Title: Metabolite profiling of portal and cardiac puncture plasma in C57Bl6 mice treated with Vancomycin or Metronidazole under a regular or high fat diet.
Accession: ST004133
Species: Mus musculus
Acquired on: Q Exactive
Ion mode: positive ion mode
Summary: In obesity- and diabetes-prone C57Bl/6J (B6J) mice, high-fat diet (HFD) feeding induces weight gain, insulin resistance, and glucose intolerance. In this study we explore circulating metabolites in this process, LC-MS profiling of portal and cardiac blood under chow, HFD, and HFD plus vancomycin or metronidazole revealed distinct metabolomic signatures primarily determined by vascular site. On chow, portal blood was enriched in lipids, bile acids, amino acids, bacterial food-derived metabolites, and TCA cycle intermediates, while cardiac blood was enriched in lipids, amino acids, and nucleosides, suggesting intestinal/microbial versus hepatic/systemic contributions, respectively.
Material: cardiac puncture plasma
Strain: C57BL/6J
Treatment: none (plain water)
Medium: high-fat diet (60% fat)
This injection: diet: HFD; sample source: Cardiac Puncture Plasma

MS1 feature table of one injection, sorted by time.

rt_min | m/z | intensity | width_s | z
1.75 | 604.598 | 2.5e5 | 3 | -
1.75 | 294.152 | 2.0e5 | 4 | -
1.75 | 636.623 | 1.9e5 | 3 | -
1.75 | 497.269 | 2.3e6 | 3 | 1
1.75 | 431.297 | 1.1e6 | 5 | -
1.75 | 329.147 | 7.4e5 | 5 | -
1.75 | 622.608 | 7.3e5 | 3 | 1
1.75 | 437.212 | 5.9e5 | 4 | -
1.75 | 279.111 | 4.3e5 | 3 | -
1.75 | 157.121 | 2.6e5 | 3 | -
1.75 | 273.215 | 2.5e5 | 4 | -
1.75 | 302.230 | 2.2e5 | 7 | -
1.75 | 138.054 | 1.9e5 | 2 | -
1.75 | 560.229 | 1.8e5 | 4 | -
1.75 | 267.170 | 2.3e6 | 3 | 1
1.75 | 392.225 | 1.6e6 | 3 | 1
1.75 | 299.219 | 8.7e5 | 4 | -
1.75 | 218.137 | 7.8e5 | 10 | -
1.75 | 265.102 | 5.9e5 | 3 | -
1.75 | 246.168 | 5.4e5 | 6 | -
1.75 | 238.179 | 3.9e5 | 4 | -
1.75 | 401.338 | 3.6e5 | 2 | -
1.75 | 211.108 | 3.5e5 | 3 | -
1.75 | 423.196 | 3.3e5 | 5 | -
1.75 | 129.090 | 3.0e5 | 6 | -
1.75 | 120.044 | 2.6e5 | 3 | -
1.75 | 411.196 | 2.5e5 | 2 | -
1.75 | 405.162 | 2.1e5 | 4 | -
1.75 | 98.984 | 2.1e5 | 2 | -
1.75 | 272.184 | 2.0e5 | 6 | -
1.76 | 461.271 | 2.7e6 | 3 | 1
1.76 | 371.276 | 1.8e6 | 2 | 1
1.76 | 483.253 | 1.6e6 | 4 | -
1.76 | 360.235 | 1.4e6 | 5 | -
1.76 | 578.386 | 1.3e6 | 3 | 1
1.76 | 406.277 | 1.3e6 | 3 | 1
1.76 | 371.240 | 1.2e6 | 3 | 1
1.76 | 420.293 | 1.0e6 | 3 | -
1.76 | 156.137 | 1.0e6 | 3 | -
1.76 | 389.251 | 8.7e5 | 3 | -
1.76 | 375.199 | 8.4e5 | 3 | -
1.76 | 620.592 | 5.6e5 | 3 | -
1.76 | 425.249 | 3.7e5 | 8 | -
1.76 | 419.178 | 3.1e5 | 3 | -
1.76 | 343.126 | 3.0e5 | 7 | -
1.76 | 195.137 | 2.9e5 | 4 | -
1.76 | 374.251 | 2.6e5 | 6 | -
1.76 | 309.203 | 2.6e5 | 5 | -
1.76 | 287.219 | 2.5e5 | 4 | -
1.76 | 152.106 | 2.4e5 | 4 | -
1.76 | 564.370 | 2.2e5 | 2 | -
1.76 | 269.209 | 2.1e5 | 6 | -
1.76 | 519.334 | 2.1e5 | 4 | -
1.76 | 496.241 | 2.0e5 | 3 | -
1.76 | 284.183 | 2.0e5 | 2 | -
1.76 | 325.235 | 1.9e5 | 4 | -
1.76 | 123.116 | 1.8e5 | 4 | -
1.76 | 304.209 | 1.8e5 | 2 | -
1.76 | 389.286 | 2.0e6 | 3 | 1
1.76 | 432.189 | 1.3e6 | 2 | 1
1.76 | 178.085 | 8.8e5 | 3 | -
1.76 | 378.209 | 8.7e5 | 3 | -
1.76 | 346.220 | 7.6e5 | 4 | -
1.76 | 364.230 | 6.9e5 | 5 | -
1.76 | 361.183 | 5.9e5 | 3 | -
1.76 | 332.204 | 5.8e5 | 3 | -
1.76 | 631.235 | 4.9e5 | 3 | -
1.76 | 306.225 | 4.4e5 | 3 | -
1.76 | 242.174 | 3.8e5 | 4 | -
1.76 | 253.178 | 3.5e5 | 5 | -
1.76 | 174.148 | 3.2e5 | 3 | -
1.76 | 403.302 | 3.0e5 | 4 | -
1.76 | 339.214 | 2.1e5 | 3 | -
1.76 | 543.350 | 2.0e5 | 4 | -
1.76 | 124.111 | 1.8e5 | 6 | -
1.76 | 594.577 | 1.8e5 | 2 | -
1.77 | 447.256 | 2.6e6 | 3 | 1
1.77 | 417.282 | 1.3e6 | 5 | 1
1.77 | 392.261 | 7.9e5 | 3 | 1
1.77 | 375.235 | 6.6e5 | 4 | -
1.77 | 327.214 | 5.8e5 | 7 | -
1.77 | 210.111 | 4.2e5 | 4 | -
1.77 | 242.181 | 4.1e5 | 5 | -
1.77 | 115.075 | 2.7e5 | 3 | -
1.77 | 390.245 | 2.2e5 | 7 | -
1.77 | 101.059 | 1.8e5 | 6 | -
1.77 | 331.126 | 1.8e5 | 4 | -
1.77 | 550.356 | 1.8e5 | 2 | -
1.77 | 375.271 | 2.1e6 | 3 | 1
1.77 | 357.261 | 2.0e6 | 3 | 1
1.77 | 469.238 | 1.5e6 | 3 | 1
1.77 | 276.215 | 1.4e6 | 4 | -
1.77 | 350.215 | 9.8e5 | 3 | 1
1.77 | 273.204 | 7.9e5 | 4 | 1
1.77 | 203.127 | 4.4e5 | 4 | -
1.77 | 304.173 | 4.1e5 | 4 | -
1.77 | 641.255 | 3.7e5 | 4 | -
1.77 | 318.188 | 3.4e5 | 4 | -
1.77 | 255.194 | 2.9e5 | 3 | -
1.77 | 391.212 | 2.5e5 | 2 | -
1.77 | 281.127 | 2.1e5 | 3 | -
1.77 | 265.178 | 1.9e5 | 4 | -
1.77 | 307.188 | 1.8e5 | 4 | -
1.77 | 242.145 | 1.7e5 | 2 | -
1.78 | 357.224 | 6.9e5 | 4 | -
1.78 | 333.188 | 3.7e5 | 3 | -
1.78 | 295.188 | 3.4e5 | 4 | -
1.78 | 409.180 | 3.2e5 | 4 | -
1.78 | 508.205 | 2.5e5 | 4 | -
1.78 | 632.238 | 2.3e5 | 2 | -
1.78 | 268.152 | 2.3e5 | 3 | -
1.78 | 133.100 | 2.2e5 | 5 | -
1.78 | 415.229 | 2.8e6 | 4 | 1
1.78 | 228.158 | 7.0e5 | 3 | -
1.78 | 320.240 | 6.7e5 | 4 | -
1.78 | 510.220 | 4.0e5 | 2 | -
1.78 | 221.116 | 3.7e5 | 5 | -
1.78 | 325.198 | 3.6e5 | 5 | -
1.78 | 249.147 | 2.4e5 | 6 | -
1.78 | 373.136 | 2.1e5 | 2 | -
1.78 | 301.116 | 1.8e5 | 2 | -
1.79 | 241.178 | 2.8e6 | 5 | -
1.79 | 406.313 | 1.8e6 | 3 | 1
1.79 | 390.208 | 1.3e6 | 3 | -
1.79 | 455.222 | 1.1e6 | 3 | -
1.79 | 341.229 | 5.5e5 | 6 | -
1.79 | 476.282 | 5.0e5 | 3 | -
1.79 | 301.162 | 4.0e5 | 9 | -
1.79 | 473.271 | 3.9e5 | 3 | -
1.79 | 423.211 | 3.9e5 | 2 | -
1.79 | 207.137 | 3.6e5 | 5 | -
1.79 | 210.148 | 3.2e5 | 3 | -
1.79 | 303.287 | 2.3e5 | 2 | -
1.79 | 254.100 | 2.3e5 | 1 | -
1.79 | 395.164 | 2.0e5 | 2 | -
1.79 | 401.214 | 2.8e6 | 3 | 1
1.79 | 399.247 | 1.9e6 | 3 | 1
1.79 | 239.162 | 1.9e6 | 4 | 1
1.79 | 135.079 | 1.4e6 | 1 | -
1.79 | 387.199 | 1.4e6 | 5 | 1
1.79 | 419.224 | 8.4e5 | 3 | -
1.79 | 441.206 | 7.2e5 | 3 | -
1.79 | 376.193 | 5.9e5 | 3 | -
1.79 | 538.516 | 5.0e5 | 2 | -
1.79 | 508.308 | 4.9e5 | 3 | -
1.79 | 107.085 | 4.7e5 | 3 | -
1.79 | 232.153 | 4.5e5 | 6 | -
1.79 | 378.246 | 4.4e5 | 4 | -
1.79 | 311.182 | 4.4e5 | 5 | -
1.79 | 274.163 | 4.3e5 | 2 | -
1.79 | 132.044 | 4.0e5 | 5 | -
1.79 | 143.106 | 4.0e5 | 3 | -
1.79 | 313.139 | 3.7e5 | 3 | -
1.79 | 336.199 | 2.7e5 | 2 | -
1.79 | 293.172 | 2.4e5 | 3 | -
1.79 | 304.246 | 1.9e5 | 3 | -
1.79 | 85.810 | 1.8e5 | 2 | -
1.79 | 283.173 | 1.7e5 | 3 | -
1.80 | 97.101 | 4.8e5 | 3 | -
1.80 | 364.194 | 3.7e5 | 4 | -
1.80 | 277.218 | 2.3e5 | 4 | -
1.80 | 78.459 | 2.2e5 | 3 | -
1.80 | 269.126 | 2.1e6 | 5 | 1
1.80 | 359.240 | 6.2e5 | 2 | -
1.80 | 254.137 | 5.3e5 | 4 | -
1.80 | 389.168 | 5.2e5 | 2 | -
1.80 | 146.059 | 4.9e5 | 4 | -
1.80 | 122.059 | 4.5e5 | 3 | -
1.80 | 355.146 | 3.2e5 | 3 | -
1.80 | 491.282 | 2.7e5 | 3 | -
1.80 | 456.225 | 2.5e5 | 3 | -
1.80 | 133.064 | 2.2e5 | 3 | -
1.80 | 522.324 | 2.2e5 | 2 | -
1.80 | 223.131 | 1.2e6 | 7 | -
1.80 | 375.152 | 9.8e5 | 3 | -
1.80 | 109.101 | 6.8e5 | 8 | -
1.80 | 418.217 | 3.6e5 | 3 | -
1.80 | 202.016 | 2.9e5 | 2 | -
1.80 | 218.116 | 2.9e5 | 4 | -
1.80 | 147.064 | 2.3e5 | 2 | -
1.80 | 186.980 | 2.0e5 | 1 | -
1.81 | 278.194 | 9.6e5 | 3 | -
1.81 | 281.172 | 7.1e5 | 3 | -
1.81 | 322.183 | 3.4e5 | 3 | -
1.81 | 83.085 | 3.2e5 | 3 | -
1.81 | 370.105 | 2.8e5 | 1 | -
1.81 | 286.096 | 2.2e5 | 2 | -
1.81 | 222.057 | 1.5e6 | 4 | 1
1.81 | 437.190 | 1.5e6 | 2 | 1
1.81 | 157.085 | 1.2e6 | 3 | -
1.81 | 397.198 | 7.5e5 | 3 | 1
1.81 | 283.150 | 6.4e5 | 4 | -
1.81 | 405.209 | 5.2e5 | 4 | -
1.81 | 111.019 | 4.3e5 | 2 | -
1.81 | 427.191 | 4.1e5 | 3 | -
1.81 | 131.533 | 3.9e5 | 5 | -
1.81 | 363.152 | 2.6e5 | 2 | -
1.81 | 442.210 | 2.3e5 | 2 | -
1.81 | 159.974 | 2.1e5 | 4 | -
1.81 | 513.264 | 1.8e5 | 2 | -
1.82 | 135.080 | 2.4e6 | 2 | 1
1.82 | 460.266 | 2.3e6 | 4 | -
1.82 | 422.235 | 1.8e6 | 4 | 1
1.82 | 245.173 | 1.6e6 | 3 | -
1.82 | 295.115 | 6.7e5 | 3 | -
1.82 | 144.981 | 4.6e5 | 2 | -
1.82 | 357.142 | 4.1e5 | 3 | -
1.82 | 191.142 | 3.6e5 | 3 | -
1.82 | 262.199 | 3.1e5 | 3 | -
1.82 | 408.257 | 3.0e5 | 1 | -
1.82 | 254.210 | 2.5e5 | 2 | -
1.82 | 146.979 | 2.1e5 | 5 | -
1.82 | 285.092 | 1.2e6 | 3 | -
1.82 | 227.163 | 7.7e5 | 5 | -
1.82 | 260.184 | 7.1e5 | 4 | -
1.82 | 256.152 | 6.8e5 | 7 | -
1.82 | 369.222 | 6.8e5 | 4 | -
1.82 | 453.164 | 5.9e5 | 2 | -
1.82 | 175.095 | 3.7e5 | 3 | -
1.82 | 193.121 | 3.5e5 | 8 | -
1.82 | 211.168 | 3.3e5 | 2 | -
1.82 | 209.176 | 3.3e5 | 4 | -
1.82 | 73.544 | 2.4e5 | 2 | -
1.82 | 90.014 | 2.1e5 | 2 | -
1.83 | 356.210 | 1.9e6 | 3 | 1
1.83 | 198.184 | 9.2e5 | 6 | -
1.83 | 286.163 | 8.5e5 | 4 | -
1.83 | 225.147 | 8.3e5 | 5 | -
1.83 | 267.157 | 7.9e5 | 7 | -
1.83 | 208.168 | 7.5e5 | 3 | -
1.83 | 462.275 | 6.9e5 | 3 | -
1.83 | 547.344 | 3.9e5 | 3 | -
1.83 | 233.130 | 3.8e5 | 3 | -
1.83 | 232.026 | 2.3e5 | 2 | -
1.83 | 302.194 | 2.1e5 | 6 | -
1.83 | 373.183 | 9.1e5 | 3 | 1
1.83 | 209.152 | 7.8e5 | 5 | -
1.83 | 529.334 | 7.2e5 | 3 | 1
1.83 | 299.136 | 4.3e5 | 6 | -
1.83 | 611.245 | 4.1e5 | 4 | -
1.83 | 381.214 | 3.7e5 | 3 | -
1.83 | 285.121 | 3.0e5 | 5 | -
1.83 | 275.256 | 2.6e5 | 3 | -
1.83 | 237.183 | 2.4e5 | 3 | -
1.83 | 173.131 | 2.2e5 | 2 | -
1.83 | 376.155 | 2.2e5 | 2 | -
1.83 | 217.103 | 2.1e5 | 2 | -
1.83 | 392.297 | 2.1e5 | 3 | -
1.84 | 78.802 | 6.8e5 | 3 | -
1.84 | 564.369 | 3.1e5 | 4 | -
1.84 | 273.182 | 2.7e5 | 1 | -
1.84 | 246.176 | 2.4e5 | 2 | -
1.84 | 282.168 | 2.1e5 | 6 | -
1.84 | 168.122 | 1.9e5 | 7 | -
1.84 | 313.198 | 2.1e6 | 7 | 1
1.84 | 269.134 | 2.1e6 | 3 | 1
1.84 | 387.188 | 1.6e6 | 3 | 1
1.84 | 371.180 | 4.1e5 | 3 | -
1.84 | 270.168 | 3.7e5 | 5 | -
1.84 | 416.234 | 2.7e5 | 2 | -
1.84 | 413.175 | 2.5e5 | 2 | -
1.84 | 569.325 | 2.3e5 | 1 | -
1.84 | 296.153 | 2.1e5 | 2 | -
1.84 | 533.329 | 2.1e5 | 2 | -
1.84 | 264.179 | 2.4e6 | 3 | 1
1.84 | 176.070 | 9.7e5 | 3 | -
1.84 | 253.142 | 8.5e5 | 10 | -
1.84 | 331.209 | 7.6e5 | 3 | -
1.84 | 480.277 | 4.4e5 | 2 | -
1.84 | 143.069 | 3.2e5 | 3 | -
1.84 | 279.193 | 2.6e5 | 2 | -
1.84 | 665.240 | 2.2e5 | 2 | -
1.84 | 208.096 | 1.8e5 | 2 | -
1.84 | 246.132 | 1.8e5 | 3 | -
1.85 | 231.157 | 1.7e6 | 4 | 1
1.85 | 408.220 | 1.2e6 | 4 | 1
1.85 | 211.132 | 1.0e6 | 6 | 1
1.85 | 273.152 | 3.2e5 | 2 | -
1.85 | 429.281 | 3.0e5 | 4 | -
1.85 | 542.246 | 2.1e5 | 2 | -
1.85 | 234.132 | 1.8e5 | 2 | -
1.85 | 157.121 | 4.2e5 | 6 | -
1.85 | 420.219 | 3.4e5 | 3 | -
1.85 | 207.100 | 2.6e5 | 3 | -
1.85 | 263.126 | 2.0e5 | 7 | -
1.86 | 478.194 | 1.1e6 | 3 | 1
1.86 | 242.137 | 9.1e5 | 5 | 1
1.86 | 379.285 | 6.9e5 | 5 | -
1.86 | 248.184 | 6.1e5 | 4 | -
1.86 | 214.151 | 5.9e5 | 6 | -
1.86 | 179.106 | 5.0e5 | 6 | -
1.86 | 361.219 | 4.9e5 | 3 | -
1.86 | 151.111 | 3.3e5 | 3 | -
1.86 | 515.318 | 3.0e5 | 3 | -
1.86 | 223.975 | 2.9e5 | 3 | -
1.86 | 273.155 | 2.5e5 | 2 | -
1.86 | 277.141 | 2.1e5 | 3 | -
1.86 | 160.075 | 2.1e5 | 3 | -
1.86 | 169.121 | 1.7e5 | 3 | -
1.86 | 192.137 | 1.1e6 | 3 | 1
1.86 | 415.230 | 1.1e6 | 5 | -
1.86 | 188.127 | 1.1e6 | 3 | -
1.86 | 364.266 | 1.0e6 | 3 | -
1.86 | 394.204 | 5.8e5 | 3 | -
1.86 | 317.193 | 5.1e5 | 3 | -
1.86 | 240.085 | 4.7e5 | 3 | -
1.86 | 359.167 | 4.7e5 | 3 | -
1.86 | 214.106 | 3.6e5 | 5 | -
1.86 | 345.151 | 2.9e5 | 3 | -
1.86 | 448.250 | 2.7e5 | 2 | -
1.86 | 482.194 | 2.5e5 | 2 | -
1.86 | 283.173 | 2.1e5 | 5 | -
1.86 | 392.370 | 2.1e5 | 3 | -
1.87 | 341.191 | 2.1e6 | 3 | 1
1.87 | 299.183 | 1.2e6 | 8 | -
1.87 | 197.116 | 9.2e5 | 4 | -
1.87 | 310.059 | 7.8e5 | 3 | -
1.87 | 378.355 | 7.1e5 | 3 | 1
1.87 | 237.990 | 4.2e5 | 2 | -
1.87 | 129.054 | 3.9e5 | 2 | -
1.87 | 251.126 | 3.1e5 | 8 | -
1.87 | 447.292 | 2.6e5 | 3 | -
1.87 | 343.126 | 2.2e5 | 2 | -
1.87 | 147.064 | 2.0e5 | 2 | -
1.87 | 391.266 | 1.9e5 | 2 | -
1.87 | 374.140 | 2.3e6 | 3 | 1
1.87 | 325.115 | 1.2e6 | 5 | 1
1.87 | 243.194 | 6.9e5 | 5 | -
1.87 | 250.163 | 4.7e5 | 2 | -
1.87 | 255.120 | 4.1e5 | 4 | -
1.87 | 111.043 | 3.7e5 | 2 | -
1.87 | 519.313 | 3.4e5 | 4 | -
1.87 | 347.204 | 3.4e5 | 3 | -
1.87 | 380.188 | 2.9e5 | 2 | -
1.87 | 205.121 | 2.9e5 | 4 | -
1.87 | 75.176 | 2.8e5 | 1 | -
1.87 | 174.083 | 2.1e5 | 1 | -
1.87 | 568.224 | 2.0e5 | 2 | -
1.88 | 279.017 | 2.4e6 | 3 | -
1.88 | 364.339 | 1.1e6 | 3 | -
1.88 | 239.126 | 8.3e5 | 9 | -
1.88 | 442.202 | 6.7e5 | 2 | 1
1.88 | 347.313 | 5.5e5 | 2 | -
1.88 | 165.090 | 4.1e5 | 3 | -
1.88 | 139.111 | 3.8e5 | 6 | -
1.88 | 115.038 | 2.5e5 | 3 | -
1.88 | 190.049 | 2.5e5 | 3 | -
1.88 | 469.276 | 2.4e5 | 4 | -
1.88 | 419.141 | 2.2e5 | 2 | -
1.88 | 256.116 | 1.5e6 | 3 | 1
1.88 | 137.059 | 1.2e6 | 4 | -
1.88 | 199.132 | 1.1e6 | 3 | -
1.88 | 155.106 | 1.1e6 | 14 | -
1.88 | 304.209 | 1.1e6 | 3 | 1
1.88 | 350.324 | 8.6e5 | 3 | 1
1.88 | 137.095 | 7.4e5 | 10 | -
1.88 | 190.106 | 7.3e5 | 3 | -
1.88 | 288.179 | 6.6e5 | 5 | -
1.88 | 282.028 | 4.8e5 | 4 | -
1.88 | 536.339 | 3.9e5 | 3 | -
1.88 | 163.074 | 3.7e5 | 5 | -
1.88 | 286.171 | 3.6e5 | 3 | -
1.88 | 181.085 | 3.4e5 | 8 | -
1.88 | 356.130 | 3.2e5 | 3 | -
1.88 | 323.083 | 2.5e5 | 2 | -
1.88 | 265.998 | 2.3e5 | 3 | -
1.88 | 332.240 | 2.0e5 | 2 | -
1.88 | 501.303 | 8.6e5 | 4 | 1
1.88 | 191.163 | 6.9e5 | 3 | -
1.88 | 237.111 | 6.1e5 | 3 | -
1.88 | 483.292 | 6.0e5 | 2 | -
1.88 | 261.204 | 4.7e5 | 4 | -
1.88 | 121.064 | 4.4e5 | 3 | -
1.88 | 333.297 | 4.3e5 | 2 | -
1.88 | 359.157 | 4.2e5 | 3 | -
1.88 | 354.334 | 2.8e5 | 2 | -
1.88 | 403.193 | 2.4e5 | 5 | -
1.88 | 217.142 | 2.4e5 | 2 | -
1.88 | 508.309 | 2.2e5 | 2 | -
1.88 | 311.219 | 2.2e5 | 3 | -
1.89 | 141.054 | 2.0e6 | 4 | -
1.89 | 113.059 | 1.2e6 | 5 | -
1.89 | 244.153 | 9.5e5 | 5 | 1
1.89 | 100.075 | 8.5e5 | 3 | -
1.89 | 473.271 | 5.7e5 | 3 | 1
1.89 | 71.794 | 5.0e5 | 2 | -
1.89 | 487.287 | 4.4e5 | 3 | -
1.89 | 251.162 | 4.1e5 | 4 | -
1.89 | 333.188 | 4.0e5 | 3 | -
1.89 | 365.342 | 3.1e5 | 2 | -
1.89 | 440.308 | 2.9e5 | 2 | -
1.89 | 657.249 | 2.9e5 | 3 | -
1.89 | 419.261 | 2.5e5 | 2 | -
1.89 | 254.145 | 1.9e5 | 5 | -
1.89 | 295.188 | 1.8e5 | 2 | -
1.89 | 158.153 | 2.8e6 | 2 | 1
1.89 | 285.167 | 2.4e6 | 4 | -
1.89 | 225.111 | 1.4e6 | 5 | -
1.89 | 224.090 | 1.1e6 | 3 | -
1.89 | 267.118 | 7.5e5 | 2 | -
